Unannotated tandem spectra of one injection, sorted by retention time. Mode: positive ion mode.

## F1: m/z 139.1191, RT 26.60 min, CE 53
-----
56.971, Intensität 35
74.098, Intensität 33
92.110, Intensität 100
93.045, Intensität 33
121.040, Intensität 74
-----

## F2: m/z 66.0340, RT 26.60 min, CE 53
-----
52.842, Intensität 3
66.034, Intensität 100
-----

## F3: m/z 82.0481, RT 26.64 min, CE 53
-----
55.038, Intensität 94
82.048, Intensität 100
-----

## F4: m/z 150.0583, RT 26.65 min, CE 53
-----
56.050, Intensität 86
61.011, Intensität 100
104.053, Intensität 40
104.871, Intensität 15
133.032, Intensität 34
133.051, Intensität 15
-----

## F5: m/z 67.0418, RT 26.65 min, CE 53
-----
56.199, Intensität 100
-----

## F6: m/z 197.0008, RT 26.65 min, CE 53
-----
53.434, Intensität 59
60.414, Intensität 51
61.348, Intensität 49
73.626, Intensität 61
83.386, Intensität 62
92.003, Intensität 100
101.728, Intensität 68
115.451, Intensität 61
118.614, Intensität 65
-----

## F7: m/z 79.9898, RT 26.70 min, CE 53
-----
53.022, Intensität 60
53.125, Intensität 65
57.286, Intensität 100
60.914, Intensität 79
65.573, Intensität 88
-----

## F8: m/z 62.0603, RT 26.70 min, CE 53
-----
51.109, Intensität 10
51.146, Intensität 9
52.114, Intensität 12
59.347, Intensität 11
62.060, Intensität 100
-----

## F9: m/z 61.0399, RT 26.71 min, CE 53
-----
61.029, Intensität 19
61.040, Intensität 74
61.085, Intensität 100
-----

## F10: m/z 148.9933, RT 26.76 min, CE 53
-----
52.281, Intensität 42
52.500, Intensität 39
52.766, Intensität 41
55.874, Intensität 38
57.303, Intensität 39
76.889, Intensität 41
84.740, Intensität 37
107.967, Intensität 100
133.294, Intensität 60
146.919, Intensität 53
-----

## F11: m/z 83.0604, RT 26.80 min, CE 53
-----
58.097, Intensität 38
83.061, Intensität 100
-----

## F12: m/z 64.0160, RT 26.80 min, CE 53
-----
51.197, Intensität 34
51.936, Intensität 31
56.073, Intensität 35
59.021, Intensität 47
64.018, Intensität 100
-----

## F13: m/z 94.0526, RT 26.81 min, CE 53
-----
52.019, Intensität 100
59.909, Intensität 36
92.004, Intensität 43
94.053, Intensität 43
-----

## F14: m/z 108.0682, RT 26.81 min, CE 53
-----
63.000, Intensität 100
92.003, Intensität 37
99.134, Intensität 30
-----

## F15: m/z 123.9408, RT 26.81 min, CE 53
-----
54.005, Intensität 25
77.091, Intensität 100
-----

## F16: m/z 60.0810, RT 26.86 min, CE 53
-----
60.045, Intensität 7
60.056, Intensität 1
60.081, Intensität 100
-----

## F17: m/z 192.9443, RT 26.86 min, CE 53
-----
54.520, Intensität 75
65.154, Intensität 90
65.879, Intensität 93
90.114, Intensität 88
97.123, Intensität 82
122.277, Intensität 90
128.556, Intensität 95
152.065, Intensität 100
-----

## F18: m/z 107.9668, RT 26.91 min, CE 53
-----
61.000, Intensität 20
63.000, Intensität 100
72.909, Intensität 19
92.001, Intensität 49
92.006, Intensität 40
-----

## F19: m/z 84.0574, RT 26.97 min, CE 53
-----
55.296, Intensität 42
56.050, Intensität 100
58.512, Intensität 40
60.691, Intensität 45
68.823, Intensität 49
70.596, Intensität 52
-----

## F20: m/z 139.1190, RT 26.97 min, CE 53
-----
56.050, Intensität 23
92.110, Intensität 100
121.040, Intensität 37
-----

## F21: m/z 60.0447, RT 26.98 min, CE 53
-----
60.045, Intensität 6
60.056, Intensität 1
60.081, Intensität 100
-----

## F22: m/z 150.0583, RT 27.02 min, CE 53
-----
56.050, Intensität 81
61.011, Intensität 100
85.981, Intensität 14
104.053, Intensität 52
114.883, Intensität 15
133.032, Intensität 39
-----

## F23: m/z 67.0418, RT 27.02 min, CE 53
-----
50.375, Intensität 89
50.510, Intensität 97
57.543, Intensität 100
60.677, Intensität 99
-----

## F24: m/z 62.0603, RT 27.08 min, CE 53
-----
58.369, Intensität 9
62.060, Intensität 100
-----

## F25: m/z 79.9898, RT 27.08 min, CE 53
-----
53.022, Intensität 87
53.026, Intensität 86
54.510, Intensität 87
59.605, Intensität 87
65.319, Intensität 96
71.326, Intensität 100
-----

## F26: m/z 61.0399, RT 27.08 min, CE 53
-----
55.943, Intensität 11
61.040, Intensität 100
-----

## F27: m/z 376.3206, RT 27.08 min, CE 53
-----
55.018, Intensität 8
55.054, Intensität 8
67.054, Intensität 23
70.065, Intensität 7
72.081, Intensität 100
79.054, Intensität 11
81.070, Intensität 10
90.092, Intensität 17
91.054, Intensität 32
92.004, Intensität 25
95.049, Intensität 16
99.044, Intensität 10
105.070, Intensität 9
114.067, Intensität 24
119.085, Intensität 11
264.789, Intensität 10
376.325, Intensität 97
-----

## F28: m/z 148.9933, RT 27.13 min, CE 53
-----
60.665, Intensität 85
85.964, Intensität 96
98.150, Intensität 90
128.405, Intensität 100
-----

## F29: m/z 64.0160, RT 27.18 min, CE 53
-----
50.828, Intensität 59
50.853, Intensität 59
53.813, Intensität 48
64.018, Intensität 100
-----

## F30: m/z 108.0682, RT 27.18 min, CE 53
-----
61.979, Intensität 23
63.000, Intensität 100
80.027, Intensität 26
91.978, Intensität 25
-----

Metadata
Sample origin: Mus musculus
Acquired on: Thermo Q Exactive Orbitrap
Time: 4 h after injection
Treatment: vehicle (saline)
Material: duodenum intestinal content
Sample: treatment group: Vehicle; chromatography: HILIC; Merck SeQuant ZIC-HILIC (150 x 2.1 mm, 5 µm); sample source: Intestinal content
Data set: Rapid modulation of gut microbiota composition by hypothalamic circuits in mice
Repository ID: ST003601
